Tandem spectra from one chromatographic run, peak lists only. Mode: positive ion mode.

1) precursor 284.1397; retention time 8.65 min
70.0653	5
72.0809	5
84.0796	7
86.0588	11
86.0952	6
100.0713	4
110.0924	4
150.0914	4
155.1179	12
168.1383	15
169.1336	3
170.1540	4
182.0841	4
206.0842	3
209.1073	5
221.1074	37
223.1230	11
237.1023	24
249.1023	100
266.1289	7
267.1129	77
284.1393	74

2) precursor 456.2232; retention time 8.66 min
81.0693	20
91.0516	19
97.0241	3
99.0761	71
119.0466	16
127.0371	3
136.0757	100
159.1016	28
226.0862	8
243.1227	4
285.1334	3
420.2015	3
438.2122	4

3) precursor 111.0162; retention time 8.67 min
53.0390	5
55.0182	10
55.0546	19
67.0545	4
68.0496	3
69.0337	7
69.0449	2
69.0701	13
78.9990	5
81.0693	3
83.0485	14
83.0598	4
83.0849	4
88.0023	100
91.0516	9
93.0301	2
93.0665	25
94.0253	3
95.0457	2
97.0053	50
106.0101	3

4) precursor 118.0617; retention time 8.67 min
53.0390	5
58.0655	88
59.0733	100
62.0738	4
72.0809	6
76.9331	6
91.0516	3
95.0457	4
100.1077	11
118.0617	30

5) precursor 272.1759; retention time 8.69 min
58.0655	2
60.0447	3
69.0700	4
72.0445	3
72.0809	1
74.0601	1
84.0796	3
84.9584	2
86.0951	15
114.0880	3
118.0616	7
128.1051	6
130.0642	5
145.0760	9
174.9002	1
192.9105	1
213.1385	10
220.9054	1
230.1651	1
240.0837	1
248.9001	1
272.1756	100

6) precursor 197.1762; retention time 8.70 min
70.0653	75
72.0809	3
112.0828	31
183.1128	100
197.1761	5

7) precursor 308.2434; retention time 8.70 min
56.0498	6
58.0655	3
59.0495	3
70.0653	7
72.0809	3
81.0693	5
84.0796	3
86.0952	4
91.0516	2
98.0921	99
116.1036	98
118.0617	5
136.0757	7
146.0601	12
156.1384	2
174.1488	9
184.0732	3
232.1908	2
290.1386	3
290.2326	3
308.2430	100

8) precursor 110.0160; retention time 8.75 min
67.0544	4
68.0578	6
77.9988	18
82.0362	2
82.0645	15
82.0726	3
87.0021	100
92.0468	5
96.0058	11
100.0199	3
104.9987	5

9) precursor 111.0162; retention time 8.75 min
53.0390	4
55.0182	8
55.0546	20
67.0544	4
68.0496	3
69.0336	5
69.0701	13
78.9990	3
81.0692	3
83.0485	14
83.0597	3
83.0848	4
88.0023	100
91.0515	8
93.0665	25
94.0253	3
97.0053	61
106.0102	3

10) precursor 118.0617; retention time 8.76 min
53.0390	6
58.0655	87
59.0733	100
62.0738	5
72.0809	8
76.9330	6
91.0515	3
95.0457	3
100.1076	11
118.0616	24

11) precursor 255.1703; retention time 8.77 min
70.0653	3
84.0795	2
86.0951	2
109.0720	3
121.0734	4
139.1230	3
149.0710	12
163.1229	67
167.0815	13
177.1387	3
205.1335	32
223.1440	100
255.1702	43

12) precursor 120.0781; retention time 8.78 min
65.0388	20
92.0467	100
93.0665	3
103.0489	9
120.0781	26

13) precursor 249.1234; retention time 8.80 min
103.0337	1
105.0653	2
128.0799	1
146.0842	1
147.0917	10
159.0918	2
160.0994	3
161.1074	6
189.1023	32
190.1227	1
192.0893	1
217.0975	1
249.1234	100

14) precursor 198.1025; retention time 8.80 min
53.9395	1
55.0546	1
57.0702	1
69.0701	1
70.0653	1
72.0809	1
81.0694	1
83.0849	2
85.0748	2
97.0969	1
99.0873	1
100.0713	1
110.0673	2
114.0880	1
126.9536	2
130.0642	6
133.9491	1
144.9660	1
156.0682	2
156.9661	1
157.0761	32
198.1026	100

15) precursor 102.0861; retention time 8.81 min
56.0498	2
56.9651	27
57.0702	1
58.0655	21
60.0447	3
60.0811	1
60.9580	1
70.0127	5
72.0809	1
74.0601	7
74.0965	4
78.9970	1
79.0179	17
84.0432	1
84.0796	2
85.0272	2
87.0660	7
88.0212	8
97.0033	2
97.0242	1
102.0861	100

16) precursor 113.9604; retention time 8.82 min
55.0183	6
55.0546	8
67.0545	9
68.0497	12
69.0701	74
72.0809	10
72.9373	100
79.0543	87
84.0796	4
86.0952	6
90.9451	25
96.0773	61
97.0605	17
113.9604	13

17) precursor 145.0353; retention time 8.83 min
56.9651	2
60.0811	5
61.0844	3
62.9293	6
72.0445	2
75.0261	7
78.9970	3
84.9585	9
86.0952	10
93.0332	8
97.0033	7
99.0397	5
104.0034	4
105.0653	3
121.9635	19
122.0166	100
128.1052	3
145.0352	4

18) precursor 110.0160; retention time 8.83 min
67.0545	4
68.0496	3
68.0578	6
77.9988	14
82.0645	15
82.0726	3
87.0022	100
92.0468	5
93.0302	2
96.0058	12
100.0200	4
104.9987	4

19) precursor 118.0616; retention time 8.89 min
53.0390	6
58.0655	89
59.0733	100
62.0735	4
72.0809	8
76.9331	6
95.0456	4
100.1076	11
118.0617	21

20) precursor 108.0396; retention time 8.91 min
53.0390	12
80.0495	100
96.0409	2
108.0397	66

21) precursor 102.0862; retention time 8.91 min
56.0498	2
56.9651	28
57.0702	1
58.0655	22
59.0733	1
60.0447	3
60.0811	1
60.9580	1
70.0128	4
72.0809	1
74.0602	6
74.0965	3
78.9971	1
79.0179	17
84.0796	1
85.0272	1
85.0635	1
87.0660	6
88.0212	7
97.0033	2
102.0861	100

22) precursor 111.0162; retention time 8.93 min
53.0390	3
55.0183	8
55.0546	17
65.0389	3
67.0545	3
68.0497	3
69.0337	7
69.0701	18
78.9991	3
81.0693	4
83.0486	9
83.0598	4
83.0850	4
88.0023	100
91.0516	8
93.0665	20
97.0053	39

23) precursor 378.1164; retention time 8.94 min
70.0653	3
84.0796	3
86.0952	7
184.0734	10
346.0899	100
364.1002	5
378.1161	14

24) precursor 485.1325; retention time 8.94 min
53.0390	7
69.0337	3
78.0339	7
81.0329	9
86.0952	4
96.0409	4
97.0242	14
99.0397	5
106.0241	60
109.0245	20
121.0622	60
122.0574	15
124.0376	100
127.0371	12
138.0914	12
184.0733	7
228.1018	4
232.0604	4
250.0710	51
348.0480	51
387.1552	3
485.1318	18

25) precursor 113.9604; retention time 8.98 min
55.0182	5
55.0546	4
67.0544	7
68.0497	8
69.0701	52
71.0857	7
72.0809	8
72.9373	100
73.0469	5
79.0543	77
86.0952	7
90.9451	23
96.0772	51
97.0606	21
113.9604	18

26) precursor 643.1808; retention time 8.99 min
84.9585	8
98.9710	53
110.9713	6
116.9825	19
128.9840	7
144.9808	19
158.9965	11
162.9913	12
177.0070	5
216.0332	40
228.0331	5
234.0437	24
246.0437	26
258.0437	20
264.0541	5
270.0437	5
288.0542	16
318.0649	7
336.0753	29
354.0859	10
364.0702	100
382.0809	12

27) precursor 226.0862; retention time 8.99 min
55.0183	5
129.0680	5
130.0642	19
143.0856	5
153.0699	5
154.0651	13
155.0729	9
156.0808	22
158.0601	8
167.0729	6
168.0807	13
170.0600	9
170.0964	41
171.0678	4
180.0808	58
182.0601	8
183.0680	15
184.0757	21
196.0757	6
198.0913	38
208.0757	72
226.0862	100

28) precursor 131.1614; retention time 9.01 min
54.9675	1
57.0702	2
58.0736	2
61.0400	4
69.0700	1
71.0857	10
71.9295	26
72.0809	6
72.1001	1
72.9372	10
86.1032	1
88.1102	6
89.9373	34
90.9450	3
91.0515	1
104.0522	2
107.9457	29
113.9604	1
114.0881	6
122.0165	1
125.9592	13
131.1615	100

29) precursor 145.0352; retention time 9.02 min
58.0736	2
62.9293	7
72.0446	2
75.0262	5
78.9971	4
84.9585	12
85.0272	5
86.0951	18
93.0332	12
97.0033	10
97.0242	2
99.0398	4
102.9651	3
105.0652	2
117.0665	3
120.9621	3
121.9635	21
122.0166	100
128.1051	6
145.0353	6

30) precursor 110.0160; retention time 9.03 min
55.0546	3
65.0388	3
67.0419	12
68.0578	2
77.9988	5
80.0495	4
82.0645	100
87.0021	43
96.0057	6
104.9987	2

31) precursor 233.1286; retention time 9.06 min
72.0810	3
82.0520	6
84.0796	2
84.9585	2
86.0588	2
86.0952	2
91.0516	2
106.0605	4
120.0782	2
121.0622	6
129.0680	10
130.0642	2
144.0809	5
146.0965	2
156.0809	45
160.0394	2
164.9300	4
173.1074	31
189.1362	3
209.9133	3
216.1020	1
233.1285	100

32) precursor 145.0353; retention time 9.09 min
62.9293	6
69.0701	2
72.0445	2
75.0262	8
78.9971	5
84.9584	10
85.0272	4
86.0588	3
86.0952	14
93.0333	10
97.0034	8
99.0396	4
103.9502	3
104.0035	2
117.0664	3
121.9635	19
122.0166	100
128.1051	8
145.0352	8

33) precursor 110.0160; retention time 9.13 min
67.0419	3
67.0544	3
68.0578	5
77.9988	21
82.0363	3
82.0646	28
82.0727	4
87.0022	100
92.0468	3
96.0058	9
100.0200	3
104.9987	4

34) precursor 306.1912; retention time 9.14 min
56.0499	6
59.0495	3
70.0653	8
72.0809	3
81.0694	5
84.0796	3
86.0952	4
87.0422	5
90.9740	4
98.0922	100
107.9621	4
144.1020	8
156.1384	5
184.0734	4
202.1438	58
274.1267	3
306.1912	77

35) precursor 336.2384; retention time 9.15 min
56.0499	7
59.0495	4
70.0653	6
72.0809	4
81.0693	5
84.0796	3
84.9585	18
86.0952	6
87.0422	4
98.0921	100
144.1020	7
156.1384	4
174.1489	8
184.0734	5
202.1438	50
232.1907	6
260.1855	3
285.1123	4
313.1071	14
318.2276	4
331.1177	7
336.2381	71

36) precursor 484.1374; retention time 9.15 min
53.0390	5
70.0653	6
72.0809	4
79.0543	3
81.0330	5
84.0796	4
86.0952	11
93.0665	3
95.0457	3
97.0242	24
104.1016	5
105.0289	98
107.0444	5
109.0244	10
121.0622	100
122.0574	18
123.0413	10
124.9981	3
127.0371	12
138.0914	37
184.0733	19
249.0758	16

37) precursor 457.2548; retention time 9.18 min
55.0547	4
67.0545	6
81.0442	3
83.0486	3
86.0952	3
95.0569	6
95.0821	4
109.0721	9
109.0973	10
113.0555	2
119.0579	2
137.0711	27
155.0816	24
173.0921	12
184.0734	3
291.1706	3
309.1810	40
327.1916	100

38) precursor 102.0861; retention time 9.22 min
56.0499	2
56.9652	27
57.0702	1
58.0655	23
60.0447	3
60.0811	1
60.9580	1
70.0128	4
72.0809	1
74.0602	6
74.0965	3
78.9970	1
79.0179	18
84.0432	1
84.0796	2
85.0272	2
85.0636	1
87.0660	6
88.0212	8
97.0034	2
102.0861	100

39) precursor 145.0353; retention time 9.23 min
62.9293	6
72.0445	2
75.0262	11
78.9970	4
84.9584	7
85.0272	2
86.0952	10
93.0333	12
97.0033	6
98.9989	2
104.0033	3
117.0665	5
118.0698	3
121.9635	19
122.0166	100
128.0477	13
128.1050	5
145.0354	6

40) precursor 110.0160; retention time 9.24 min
65.0388	5
67.0419	4
67.0545	6
68.0578	6
72.9373	2
77.9988	17
80.0496	2
80.0577	2
82.0363	3
82.0646	22
82.0727	6
87.0022	100
92.0468	2
96.0058	14
104.9987	3

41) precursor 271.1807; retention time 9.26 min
58.0655	3
70.0653	3
72.0445	7
72.0809	3
84.0796	3
86.0952	4
100.0713	100
113.9604	5
148.0870	2
155.0452	3
172.1121	29
196.8831	4
197.0783	3
238.8886	3
245.8918	2
247.8940	5
256.8992	4
271.1805	71

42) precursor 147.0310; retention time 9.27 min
64.9275	4
73.0286	3
74.0319	2
91.0516	9
97.0034	2
105.0653	5
119.0659	2
119.0830	8
122.0166	4
123.9626	11
124.0132	100
129.0679	2
142.0256	10
147.0309	12

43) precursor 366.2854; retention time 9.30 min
56.0499	5
58.0655	3
59.0495	5
70.0653	7
72.0809	4
81.0693	5
84.0796	5
86.0952	8
90.9740	4
98.0921	98
100.0712	2
100.1077	2
116.1036	20
120.0418	2
124.9980	2
156.1384	4
174.1489	34
184.0733	12
232.1908	8
290.2327	7
366.2852	100

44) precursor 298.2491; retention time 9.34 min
60.0447	1
70.0653	2
72.0445	3
72.0809	8
84.0796	2
85.0748	14
86.0952	2
99.0873	1
100.0713	3
114.0881	12
120.0417	1
136.0618	3
146.0965	1
148.1121	1
167.1544	3
184.0734	1
185.1649	14
198.1601	11
199.1804	2
280.1907	2
280.2388	1
298.2490	100

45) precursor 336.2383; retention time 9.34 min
56.0499	6
70.0653	6
72.0809	3
81.0693	3
84.0796	3
84.9585	29
86.0952	6
98.0922	100
102.9650	4
116.1036	95
143.0316	6
174.1490	9
184.0733	4
202.1439	4
216.0632	6
285.1122	8
295.0967	3
303.1227	5
313.1071	24
318.2275	3
331.1178	9
336.2382	72

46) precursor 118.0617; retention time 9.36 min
53.0390	5
58.0655	67
59.0733	77
62.0739	4
72.0809	5
76.9330	5
91.0516	17
95.0457	3
100.1077	10
118.0617	100

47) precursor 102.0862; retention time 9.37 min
56.0499	2
56.9652	28
57.0703	1
58.0655	22
60.0447	3
60.0811	1
60.9580	1
70.0128	4
72.0809	1
74.0602	6
74.0966	3
78.9971	1
79.0179	18
84.0432	1
84.0796	2
85.0272	2
87.0660	5
88.0213	9
97.0034	2
102.0862	100

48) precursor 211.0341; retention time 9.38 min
70.0653	87
72.0445	7
83.0486	13
86.0952	100
95.0457	8
98.0558	43
113.0556	4
114.0881	13
127.0848	3
138.1278	9
154.0738	2
155.1543	2
183.1493	15
194.1176	2
211.0339	7

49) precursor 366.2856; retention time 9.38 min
56.0499	6
58.0655	3
59.0495	5
70.0653	8
72.0809	4
81.0693	4
84.0796	4
86.0952	10
90.9740	4
98.0922	99
114.0880	2
116.1036	30
124.9981	2
156.1384	4
174.1490	30
184.0735	13
232.1909	6
290.2326	6
366.2853	100

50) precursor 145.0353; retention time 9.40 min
60.9868	2
62.9294	8
68.9264	2
69.0701	2
75.0262	11
78.9971	6
84.9585	10
86.0952	13
91.0516	3
93.0333	12
97.0034	6
99.0398	5
105.0653	4
116.9937	3
117.0665	3
118.0615	2
121.9636	23
122.0166	100
128.0477	9
128.1052	6
130.0768	2
145.0352	6

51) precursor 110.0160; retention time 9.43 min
68.0578	4
77.9988	18
80.0909	2
82.0646	10
87.0022	100
92.0467	3
96.0058	9
104.9987	4

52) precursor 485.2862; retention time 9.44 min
53.0390	6
81.0329	7
86.0952	13
97.0242	12
106.0241	59
109.0245	16
120.0418	9
123.0889	8
124.0376	71
127.0371	9
137.1074	7
165.1023	25
183.1129	15
184.0733	13
201.1234	9
228.0655	8
232.0605	6
250.0710	31
337.2121	16
348.0479	23
355.2227	100
485.2861	11

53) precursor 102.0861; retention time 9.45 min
56.0499	1
56.9652	28
57.0703	1
58.0655	22
59.0733	1
60.0447	3
60.0811	1
60.9580	1
70.0128	5
72.0809	1
74.0601	6
74.0965	4
78.9970	1
79.0179	15
84.0432	1
84.0797	1
85.0272	1
87.0660	5
88.0212	9
97.0034	2
102.0861	100

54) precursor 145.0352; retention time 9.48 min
56.9651	2
60.9868	3
62.9293	8
75.0261	3
78.9970	4
84.9584	7
85.0271	3
86.0952	9
91.0515	2
93.0332	6
97.0034	9
99.0396	3
104.0031	2
105.0652	5
116.9938	2
117.0664	7
121.9635	24
122.0166	100
128.1050	5
130.0767	6
135.0962	2
145.0352	7

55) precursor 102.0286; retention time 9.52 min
56.0498	5
56.9651	100
57.0702	5
58.0655	85
59.0733	3
60.0447	8
60.0811	2
60.9580	4
70.0127	15
72.0809	3
74.0602	23
74.0965	16
78.9971	3
79.0179	70
84.0432	2
84.0795	5
85.0272	4
85.0635	3
87.0660	23
88.0212	29
97.0034	6

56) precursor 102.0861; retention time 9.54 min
56.0498	1
56.9651	26
57.0703	1
58.0655	19
60.0447	3
60.0811	1
60.9579	1
70.0127	4
72.0809	1
74.0601	6
74.0965	3
79.0179	16
84.0432	1
84.0795	1
85.0271	1
87.0660	7
88.0212	6
97.0033	1
102.0861	100

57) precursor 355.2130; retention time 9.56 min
58.0655	4
70.0653	4
72.0445	7
72.0809	3
84.0796	4
85.0748	2
86.0952	7
100.0713	100
114.0881	3
124.9980	2
130.0642	4
137.0709	2
155.0814	3
184.0733	8
187.0866	4
224.1181	9
225.1260	3
240.1131	4
256.1444	81
337.2118	4
355.2127	74

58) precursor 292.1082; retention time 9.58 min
70.0653	2
85.0272	3
86.0952	2
130.0642	68
249.0897	10
277.0846	67
292.1080	100

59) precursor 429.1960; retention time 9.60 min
58.0655	3
70.0653	5
72.0445	6
72.0809	5
84.0796	4
86.0952	12
100.0713	100
110.0924	4
169.1335	3
184.0733	13
195.0916	7
224.1182	17
225.1260	17
238.1338	5
252.1494	5
255.0004	6
258.1060	17
324.1944	43
325.2023	4
330.1270	44
357.1743	11
429.1955	66

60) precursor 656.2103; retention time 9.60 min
81.0693	11
86.0952	4
95.0821	2
99.0761	24
109.0244	2
120.0418	26
121.0258	100
136.0758	4
141.0910	3
159.1016	3
184.0734	8
201.1122	2
225.0159	5
228.0655	2
247.0602	15
405.1548	4

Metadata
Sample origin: Caenorhabditis elegans
Mass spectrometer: Q Exactive HF
Preparation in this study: Methanol extraction of lyophilized worm pellets or spent medium; Vanquish UHPLC, Hypersil GOLD C18, water-acetonitrile with 0.1% formic acid; Q Exactive HF, positive mode, MS2 acquisition.
Material: worm body (endo-metabolome)
Genotype: cest-33 mutant
Method: positive ion mode
Project: Modular metabolite assembly in C. elegans depends on carboxylesterases and formation of lysosome-related organelles
